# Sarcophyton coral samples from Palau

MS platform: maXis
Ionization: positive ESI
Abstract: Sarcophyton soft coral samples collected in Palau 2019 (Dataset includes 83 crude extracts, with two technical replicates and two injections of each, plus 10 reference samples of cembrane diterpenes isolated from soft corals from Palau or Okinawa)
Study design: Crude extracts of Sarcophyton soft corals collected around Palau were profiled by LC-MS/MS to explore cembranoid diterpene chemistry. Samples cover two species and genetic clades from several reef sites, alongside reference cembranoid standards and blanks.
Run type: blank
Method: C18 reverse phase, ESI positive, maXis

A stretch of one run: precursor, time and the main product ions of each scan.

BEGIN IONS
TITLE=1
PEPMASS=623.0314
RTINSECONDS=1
289.931 5
290.914 4
331.943 8
351.950 7
353.947 4
393.964 16
413.970 11
415.965 11
455.981 15
457.979 5
475.990 16
477.985 32
540.004 87
541.007 11
558.015 25
623.032 100
END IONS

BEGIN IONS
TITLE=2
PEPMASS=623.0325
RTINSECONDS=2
289.931 6
290.914 4
331.943 8
351.952 8
353.947 4
393.963 18
413.971 12
415.966 12
455.982 18
457.979 5
475.990 19
477.985 30
478.980 4
540.004 88
541.007 10
558.016 27
623.032 100
END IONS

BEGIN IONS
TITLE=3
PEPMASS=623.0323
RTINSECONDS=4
289.931 7
331.944 11
351.951 8
373.957 4
393.963 18
395.960 4
413.970 13
415.964 12
455.982 17
457.977 5
475.990 20
477.985 32
540.004 80
541.006 9
558.015 26
623.032 100
END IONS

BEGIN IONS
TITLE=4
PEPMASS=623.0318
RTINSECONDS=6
289.930 6
291.924 4
331.943 9
351.949 7
393.963 18
413.969 10
415.965 12
455.983 15
457.978 5
475.988 16
477.985 31
540.004 85
541.005 9
558.014 26
623.032 100
END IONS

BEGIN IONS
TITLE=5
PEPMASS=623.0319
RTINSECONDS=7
289.929 5
331.943 10
351.951 8
353.946 4
393.963 18
395.958 4
413.970 12
415.965 11
455.983 16
457.980 5
475.990 18
477.985 30
478.983 4
540.004 88
541.007 10
558.015 27
623.032 100
END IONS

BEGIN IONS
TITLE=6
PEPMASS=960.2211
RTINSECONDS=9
339.182 69
340.186 15
341.198 62
342.201 12
343.210 4
357.194 12
644.010 100
645.014 11
END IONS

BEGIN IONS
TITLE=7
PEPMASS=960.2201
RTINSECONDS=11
339.181 65
340.186 14
341.198 75
342.206 10
343.213 13
357.189 7
358.194 4
644.010 100
645.010 20
646.029 4
END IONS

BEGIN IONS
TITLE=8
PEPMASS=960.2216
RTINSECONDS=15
158.941 5
325.207 6
327.217 7
337.164 10
339.183 65
340.184 11
341.198 59
342.204 22
343.206 11
357.193 9
644.011 100
645.010 18
END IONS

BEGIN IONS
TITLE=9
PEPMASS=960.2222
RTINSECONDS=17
325.201 7
337.167 6
339.182 68
340.187 13
341.159 5
341.197 53
342.202 9
343.219 13
357.199 11
358.214 4
644.011 100
645.015 14
END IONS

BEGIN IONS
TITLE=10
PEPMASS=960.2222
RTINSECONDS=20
339.182 69
340.185 21
341.198 59
342.201 13
343.208 7
345.224 5
357.192 11
622.023 5
644.011 100
645.013 14
END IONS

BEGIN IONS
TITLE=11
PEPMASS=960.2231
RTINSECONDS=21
339.183 75
340.186 23
341.199 79
342.204 15
343.213 10
357.192 16
644.012 100
645.014 19
646.010 4
END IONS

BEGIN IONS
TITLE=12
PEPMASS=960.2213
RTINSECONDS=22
339.182 60
340.185 17
341.198 58
342.201 13
343.213 11
357.195 7
622.040 6
644.011 100
645.014 9
646.008 4
END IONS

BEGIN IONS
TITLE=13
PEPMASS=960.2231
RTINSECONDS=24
325.201 5
339.181 48
340.188 18
341.199 74
342.204 8
343.212 7
357.194 5
644.013 100
645.012 16
END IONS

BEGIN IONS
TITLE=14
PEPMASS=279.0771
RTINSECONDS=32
92.017 34
95.028 5
108.014 68
122.043 10
124.059 100
125.062 7
155.987 48
186.012 36
204.024 48
213.095 20
279.077 12
END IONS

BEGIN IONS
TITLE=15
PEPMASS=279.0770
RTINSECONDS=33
92.017 38
95.028 6
108.014 60
109.017 4
122.043 9
123.050 4
124.059 100
125.062 6
155.987 43
156.990 4
186.012 28
204.024 41
213.095 19
279.078 11
END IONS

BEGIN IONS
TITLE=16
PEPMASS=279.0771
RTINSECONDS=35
84.927 6
92.017 38
93.022 7
95.030 6
107.030 5
108.014 57
109.016 7
122.043 12
124.059 100
125.063 5
155.987 40
186.012 25
188.008 4
198.918 4
204.024 57
213.095 18
279.079 12
END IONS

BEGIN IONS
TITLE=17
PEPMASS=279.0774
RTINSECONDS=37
84.926 8
92.016 13
98.954 5
108.014 60
109.017 7
110.032 8
122.043 13
123.052 8
124.059 100
125.063 5
155.988 42
186.012 35
204.025 64
213.094 18
214.099 6
220.904 5
253.919 5
279.077 9
END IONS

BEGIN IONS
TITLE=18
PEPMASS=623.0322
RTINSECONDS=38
289.930 5
290.914 4
331.943 10
351.950 6
393.963 17
395.957 4
413.969 13
415.965 11
455.982 16
457.979 5
475.989 20
477.985 33
478.984 4
540.004 90
541.006 11
558.015 29
623.032 100
END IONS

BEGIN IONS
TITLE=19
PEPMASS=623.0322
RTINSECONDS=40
269.922 4
289.930 6
290.915 4
331.943 10
351.950 7
353.946 5
373.953 4
393.963 18
413.970 12
415.965 11
455.982 15
457.977 6
475.990 18
477.985 33
540.004 82
541.008 10
558.015 29
623.032 100
END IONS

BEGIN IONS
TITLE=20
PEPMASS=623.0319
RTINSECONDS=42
125.963 4
287.933 4
289.930 6
331.942 9
351.949 7
373.954 4
393.963 19
395.961 4
413.970 12
415.965 12
455.982 16
457.979 5
475.989 18
477.984 33
540.003 88
541.006 9
558.015 29
623.032 100
END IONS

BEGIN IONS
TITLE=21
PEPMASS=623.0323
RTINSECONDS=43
287.934 4
289.930 5
290.915 4
331.943 11
333.939 4
351.950 8
393.963 18
413.971 11
415.966 11
455.983 16
457.976 5
475.989 17
477.985 30
478.986 4
540.004 87
541.007 9
558.015 24
623.032 100
END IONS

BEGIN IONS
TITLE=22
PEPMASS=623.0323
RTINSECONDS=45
289.928 5
290.914 4
331.943 10
351.950 8
353.946 4
393.963 18
413.971 13
415.966 10
455.982 17
457.979 6
475.989 19
477.985 33
540.004 88
541.006 9
558.015 29
623.032 100
END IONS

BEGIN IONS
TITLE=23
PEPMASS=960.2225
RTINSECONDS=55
339.182 51
340.185 12
341.199 61
342.202 13
343.217 7
357.196 12
644.014 100
645.005 13
END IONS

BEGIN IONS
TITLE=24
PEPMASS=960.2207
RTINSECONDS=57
337.171 5
339.183 97
340.185 20
341.198 71
342.199 14
343.209 6
357.195 20
622.023 6
644.009 100
645.016 13
END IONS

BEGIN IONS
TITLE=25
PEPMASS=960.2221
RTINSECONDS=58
325.202 4
339.182 86
340.187 22
341.200 57
342.198 12
343.213 7
357.194 11
622.032 5
644.013 100
645.018 27
763.751 4
END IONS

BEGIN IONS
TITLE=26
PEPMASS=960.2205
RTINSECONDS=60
339.183 72
340.186 14
341.196 80
342.202 10
343.212 9
357.194 8
644.012 100
645.016 14
END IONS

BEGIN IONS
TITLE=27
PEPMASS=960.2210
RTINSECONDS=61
339.181 83
340.186 24
341.196 59
342.200 18
343.217 9
357.194 9
358.200 5
644.011 100
645.012 10
END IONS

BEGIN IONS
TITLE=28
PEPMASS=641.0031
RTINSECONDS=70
323.187 31
325.201 70
327.218 85
328.219 14
339.180 35
340.181 22
341.203 30
342.200 16
392.874 12
540.002 13
582.010 11
602.020 100
603.039 12
641.004 30
END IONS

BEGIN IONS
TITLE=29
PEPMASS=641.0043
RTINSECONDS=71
226.937 12
323.183 34
325.201 97
326.209 11
327.221 64
339.183 44
341.195 29
342.202 13
518.004 11
582.018 12
602.023 100
603.039 22
622.019 17
END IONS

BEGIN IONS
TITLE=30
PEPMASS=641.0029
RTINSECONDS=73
90.945 14
323.183 22
325.202 78
327.219 95
328.215 17
337.167 17
339.184 21
340.181 21
341.197 38
496.068 14
562.005 17
582.016 20
602.019 100
603.024 32
622.031 49
END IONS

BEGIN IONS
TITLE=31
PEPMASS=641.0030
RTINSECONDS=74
323.190 32
325.203 41
326.201 25
327.179 14
327.218 100
339.184 29
341.201 24
602.023 90
603.022 14
622.039 13
641.011 13
END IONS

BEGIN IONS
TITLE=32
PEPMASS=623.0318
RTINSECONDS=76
287.934 4
289.931 5
290.915 4
331.944 10
351.951 6
393.963 18
413.971 12
415.966 11
455.982 17
457.978 6
475.989 17
477.985 33
478.985 5
540.003 86
541.008 10
558.014 30
623.031 100
END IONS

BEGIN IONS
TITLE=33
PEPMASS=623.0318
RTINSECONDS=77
289.931 6
290.914 4
331.943 11
351.951 7
353.947 4
373.955 4
393.963 20
413.971 11
415.967 11
455.983 17
457.978 4
475.990 20
477.985 34
540.004 77
541.006 10
558.015 27
559.018 4
623.031 100
END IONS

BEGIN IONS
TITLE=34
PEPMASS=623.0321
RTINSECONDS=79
269.922 4
289.929 6
329.947 4
331.943 9
351.951 8
353.947 4
393.963 19
413.970 12
415.966 12
455.982 16
457.979 5
475.990 19
477.985 31
478.983 4
540.003 86
541.005 8
558.016 26
623.033 100
END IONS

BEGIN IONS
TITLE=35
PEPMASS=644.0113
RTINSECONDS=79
90.946 8
325.202 35
327.218 32
328.188 6
328.223 8
339.189 10
341.194 12
342.203 6
444.193 5
540.011 11
582.014 5
602.026 31
603.016 5
622.032 7
644.011 100
END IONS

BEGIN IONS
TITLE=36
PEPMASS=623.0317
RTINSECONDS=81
289.931 5
291.926 4
331.944 7
351.951 8
393.963 16
413.970 10
415.967 11
455.983 15
457.977 5
475.990 18
477.985 29
540.004 82
541.006 9
558.016 29
559.018 4
623.032 100
END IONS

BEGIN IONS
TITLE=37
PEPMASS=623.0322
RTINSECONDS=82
269.923 4
289.930 4
290.914 4
331.943 8
351.950 6
353.947 4
393.963 17
413.970 11
415.967 10
455.985 14
457.981 4
475.989 18
477.985 31
540.004 78
541.006 10
558.016 27
623.032 100
END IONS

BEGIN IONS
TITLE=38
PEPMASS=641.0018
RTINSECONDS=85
238.906 9
323.194 19
325.200 33
326.204 10
327.171 13
327.218 100
328.220 13
339.184 34
340.185 18
341.201 18
343.210 11
531.907 10
540.000 10
582.019 17
595.151 11
602.022 92
622.037 11
641.007 14
END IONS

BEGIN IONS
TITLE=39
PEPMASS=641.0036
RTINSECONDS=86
323.185 31
325.164 14
325.201 57
327.217 90
328.222 20
339.185 33
341.203 19
343.216 16
358.198 15
387.184 12
440.818 10
582.014 18
602.027 100
603.018 16
622.039 11
641.004 14
END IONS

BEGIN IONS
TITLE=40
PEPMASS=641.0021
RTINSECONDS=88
323.142 15
323.186 34
325.201 88
327.219 94
328.219 16
339.184 27
341.200 30
413.908 11
500.768 13
528.862 14
541.007 13
602.017 100
603.025 19
622.026 20
END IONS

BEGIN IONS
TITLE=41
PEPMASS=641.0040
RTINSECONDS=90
323.188 36
325.201 59
326.207 17
327.217 83
328.226 23
339.184 27
341.201 21
343.206 10
345.229 15
359.206 10
510.111 10
540.013 10
602.020 100
603.027 11
622.039 20
END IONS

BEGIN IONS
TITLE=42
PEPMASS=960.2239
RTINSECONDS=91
339.182 50
340.186 12
341.200 39
342.201 10
343.212 7
357.192 8
644.011 100
645.011 13
END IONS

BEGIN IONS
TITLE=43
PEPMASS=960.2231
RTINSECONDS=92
339.181 53
340.188 20
341.197 57
342.203 9
343.216 7
357.195 15
644.013 100
645.017 15
END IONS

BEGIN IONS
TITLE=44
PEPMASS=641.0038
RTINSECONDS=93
323.188 12
324.188 15
325.202 34
326.203 27
327.217 90
328.223 23
339.185 48
341.196 33
434.853 10
466.841 14
602.022 100
603.027 10
622.030 12
641.005 11
END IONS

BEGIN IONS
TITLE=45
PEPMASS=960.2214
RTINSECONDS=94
339.184 54
340.187 21
341.198 83
342.202 13
343.204 6
345.229 5
357.198 7
644.007 100
645.015 16
END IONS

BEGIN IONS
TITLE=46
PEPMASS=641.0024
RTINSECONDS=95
323.187 26
325.201 60
326.200 16
327.220 100
339.183 27
340.176 14
341.204 33
343.219 12
533.138 15
602.027 92
603.023 17
622.028 22
END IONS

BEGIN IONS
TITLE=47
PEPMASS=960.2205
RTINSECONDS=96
339.183 55
340.186 14
341.199 61
342.207 13
343.212 5
357.196 7
644.011 100
645.010 11
END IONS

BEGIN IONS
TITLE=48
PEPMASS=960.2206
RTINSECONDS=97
339.183 86
340.184 12
341.198 100
342.201 18
343.214 7
357.197 12
359.205 6
622.020 4
644.011 97
645.013 21
646.015 5
END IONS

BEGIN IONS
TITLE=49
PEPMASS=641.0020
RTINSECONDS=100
323.187 29
325.200 78
326.201 13
327.216 91
328.220 36
336.862 14
339.183 44
341.197 36
582.015 14
602.021 100
603.025 14
622.023 29
END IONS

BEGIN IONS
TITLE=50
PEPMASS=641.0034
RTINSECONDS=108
321.234 12
323.184 22
325.201 94
326.203 36
327.217 100
328.220 30
339.180 32
341.191 20
357.203 19
410.990 11
522.010 14
540.003 12
602.019 77
603.028 36
641.007 15
END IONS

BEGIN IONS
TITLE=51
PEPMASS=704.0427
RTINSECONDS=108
383.215 4
602.021 7
644.011 100
645.016 13
646.010 4
END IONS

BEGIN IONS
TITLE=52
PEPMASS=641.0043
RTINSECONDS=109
323.190 26
325.201 50
326.200 10
327.220 69
328.220 11
337.167 11
339.185 17
341.206 29
342.206 11
366.866 11
429.308 10
526.444 10
540.004 9
582.026 11
602.020 100
603.024 11
622.018 9
640.995 14
END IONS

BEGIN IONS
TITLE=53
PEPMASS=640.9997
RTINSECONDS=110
158.941 11
323.191 16
325.202 75
326.209 15
327.188 9
327.220 98
328.217 12
339.181 22
340.187 14
341.198 48
342.206 10
343.213 10
387.180 11
503.840 9
552.125 13
602.021 100
622.029 18
640.993 11
END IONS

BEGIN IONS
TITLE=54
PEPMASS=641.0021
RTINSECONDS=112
288.902 14
304.898 15
323.186 30
325.201 100
326.202 14
327.215 95
328.221 29
339.181 69
341.204 39
343.183 13
513.408 17
582.027 18
602.023 61
603.022 23
622.030 34
END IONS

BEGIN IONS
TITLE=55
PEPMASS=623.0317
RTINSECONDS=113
289.931 6
329.947 4
331.942 10
351.950 6
373.954 4
393.963 20
395.963 4
413.970 12
415.965 11
455.983 16
457.978 6
475.989 19
477.984 31
478.982 4
540.003 86
541.009 8
558.015 27
623.031 100
END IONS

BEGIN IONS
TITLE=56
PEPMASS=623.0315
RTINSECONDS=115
269.922 5
289.931 6
290.914 4
331.943 10
351.950 7
373.954 4
393.963 18
413.970 12
415.966 11
455.983 18
457.978 5
475.990 19
477.985 31
478.983 4
540.003 87
541.006 9
558.015 29
623.032 100
END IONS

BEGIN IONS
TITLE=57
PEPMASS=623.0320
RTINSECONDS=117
289.931 6
331.943 10
351.950 6
353.947 5
373.957 4
393.963 20
395.960 4
413.971 14
415.966 11
455.984 16
457.980 6
475.989 21
477.986 35
540.004 88
541.007 10
558.015 30
623.032 100
END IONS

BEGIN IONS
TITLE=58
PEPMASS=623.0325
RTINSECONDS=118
289.930 5
331.944 9
351.951 6
353.946 5
393.964 17
413.971 10
415.966 11
455.983 16
457.979 6
475.990 18
477.986 29
540.004 81
541.005 9
558.014 25
623.032 100
END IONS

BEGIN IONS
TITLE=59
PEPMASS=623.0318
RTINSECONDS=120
269.923 4
289.930 5
331.943 9
351.951 7
393.963 17
413.971 12
415.966 11
455.981 15
457.979 6
475.989 17
477.986 33
540.004 85
541.007 9
558.016 27
623.032 100
END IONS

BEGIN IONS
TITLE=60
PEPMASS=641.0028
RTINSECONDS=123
325.205 93
327.220 100
339.183 40
341.201 46
343.210 14
444.003 13
602.020 90
603.018 21
622.027 38
END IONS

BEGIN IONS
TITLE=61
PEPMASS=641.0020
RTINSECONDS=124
323.185 17
325.203 68
327.218 87
328.224 30
329.236 11
339.185 18
341.198 59
357.191 12
515.289 9
602.023 100
603.034 17
622.023 10
END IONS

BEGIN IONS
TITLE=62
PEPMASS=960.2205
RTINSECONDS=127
339.182 64
340.188 21
341.199 54
342.203 13
343.216 6
357.192 12
644.010 100
645.013 24
END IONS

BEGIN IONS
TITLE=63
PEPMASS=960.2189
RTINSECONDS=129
339.183 65
340.187 20
341.198 62
342.203 19
343.214 9
357.193 14
644.011 100
645.012 23
END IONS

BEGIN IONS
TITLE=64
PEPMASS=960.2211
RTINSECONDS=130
339.181 63
340.184 12
341.198 72
342.203 17
343.208 8
357.193 11
644.012 100
645.016 20
END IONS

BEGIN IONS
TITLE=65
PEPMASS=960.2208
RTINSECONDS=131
339.183 67
340.186 13
341.199 58
342.197 16
343.209 9
357.192 11
644.012 100
645.028 7
END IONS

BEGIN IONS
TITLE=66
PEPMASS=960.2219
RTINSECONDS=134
337.170 4
339.182 72
340.187 18
341.198 61
342.201 14
343.214 6
344.214 5
357.193 28
644.010 100
645.021 18
END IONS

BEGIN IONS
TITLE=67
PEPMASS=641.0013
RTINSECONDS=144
262.913 9
323.192 16
325.168 12
325.204 70
326.201 12
327.218 100
328.226 14
339.184 39
340.184 21
341.168 12
341.199 29
343.203 11
391.179 9
505.459 10
540.000 10
602.024 81
603.023 17
640.997 10
END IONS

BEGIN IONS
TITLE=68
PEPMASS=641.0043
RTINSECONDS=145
324.199 14
325.203 90
326.211 15
327.182 20
327.218 100
339.182 78
340.189 19
341.199 61
343.218 23
355.150 20
562.011 15
602.028 91
603.017 13
622.019 27
640.997 12
END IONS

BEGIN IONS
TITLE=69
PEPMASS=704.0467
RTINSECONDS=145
325.206 5
339.184 7
341.199 7
386.226 6
389.140 5
389.187 5
496.799 5
602.018 6
622.025 5
644.011 100
645.016 22
END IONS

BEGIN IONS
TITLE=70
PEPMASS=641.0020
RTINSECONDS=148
323.197 18
324.191 23
325.201 100
326.204 34
327.185 23
327.220 99
328.220 24
339.186 52
340.180 16
341.195 20
355.218 19
357.190 20
376.862 17
478.833 14
554.811 15
602.023 95
622.033 23
641.002 20
END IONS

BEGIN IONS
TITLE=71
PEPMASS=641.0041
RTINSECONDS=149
200.928 11
318.865 12
323.187 23
325.204 73
327.218 83
328.229 17
337.176 15
339.183 58
341.197 40
342.208 23
377.982 11
408.997 11
456.846 11
486.967 12
540.002 13
602.019 100
603.028 15
622.034 17
END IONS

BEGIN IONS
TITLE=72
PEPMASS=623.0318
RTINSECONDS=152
289.930 5
331.943 9
351.951 5
353.948 4
393.963 17
413.971 11
415.965 11
455.983 14
457.978 5
475.989 16
477.985 31
540.004 77
541.007 9
558.014 24
623.032 100
END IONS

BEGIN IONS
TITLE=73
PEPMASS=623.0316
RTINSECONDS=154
289.931 7
331.943 9
333.939 4
351.950 6
353.946 4
373.955 4
393.963 17
413.969 12
415.965 12
455.982 16
457.978 5
475.990 15
477.985 32
540.003 81
541.007 9
558.015 27
623.031 100
END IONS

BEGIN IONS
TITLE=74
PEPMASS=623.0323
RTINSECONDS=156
289.931 6
331.943 8
351.949 6
353.946 4
393.963 20
413.972 11
415.966 11
455.982 16
457.981 5
475.989 20
477.985 33
478.983 4
540.004 87
541.006 11
558.015 28
623.032 100
END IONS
